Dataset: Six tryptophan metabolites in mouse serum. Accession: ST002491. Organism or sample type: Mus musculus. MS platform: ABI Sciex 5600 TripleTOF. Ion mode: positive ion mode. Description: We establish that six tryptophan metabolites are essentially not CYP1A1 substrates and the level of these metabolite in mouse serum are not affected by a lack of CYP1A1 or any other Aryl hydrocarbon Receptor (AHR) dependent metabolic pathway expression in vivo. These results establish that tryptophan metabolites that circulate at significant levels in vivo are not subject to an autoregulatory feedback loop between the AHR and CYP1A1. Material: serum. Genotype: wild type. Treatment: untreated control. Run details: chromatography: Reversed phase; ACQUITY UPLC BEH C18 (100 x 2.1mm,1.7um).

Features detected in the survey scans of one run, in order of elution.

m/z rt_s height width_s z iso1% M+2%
622.3771 815 1.5e3 19 - - -
906.5723 815 1.3e3 17 - - -
800.5826 815 1.2e3 21 - - -
761.5735 815 1.2e3 19 - - -
799.5712 815 1.0e3 29 - - -
338.3431 817 1.8e3 36 - - -
297.2443 817 1.7e3 36 - - -
872.5685 817 1.7e3 21 - - -
878.5471 817 1.6e3 29 - - -
817.5831 817 1.5e3 17 - - -
293.2097 817 1.4e3 26 - - -
478.3321 817 1.4e3 10 - - -
781.4340 817 1.3e3 14 - - -
754.5378 817 1.2e3 38 - - -
104.1073 817 1.1e3 17 - - -
664.4200 817 1.1e3 24 - - -
868.5310 817 1.0e3 19 - - -
802.5398 820 2.0e3 40 - - -
594.3780 820 1.8e3 24 - - -
910.5324 820 1.4e3 26 - - -
550.2854 820 1.2e3 12 - - -
754.1519 820 1.2e3 33 - - -
809.5819 822 2.0e3 26 - - -
662.4088 822 1.9e3 12 - - -
834.5987 822 1.6e3 33 - - -
814.5546 825 2.1e3 21 - - -
638.3997 825 1.8e3 26 - - -
596.3564 827 2.0e3 19 - - -
789.5496 827 1.5e3 21 - - -
850.5831 827 1.4e3 38 - - -
124.0865 827 8.7e2 64 - - -
598.3720 829 1.9e3 21 - - -
798.5657 841 1.9e3 29 - - -
705.4206 841 1.6e3 17 - - -
932.5170 844 1.7e3 14 - - -
228.1983 844 1.7e3 10 - - -
773.5464 844 1.6e3 17 - - -
83.9967 844 1.2e3 116 - - -
143.9599 848 7.9e2 19 - - -
871.5618 851 2.1e3 14 - - -
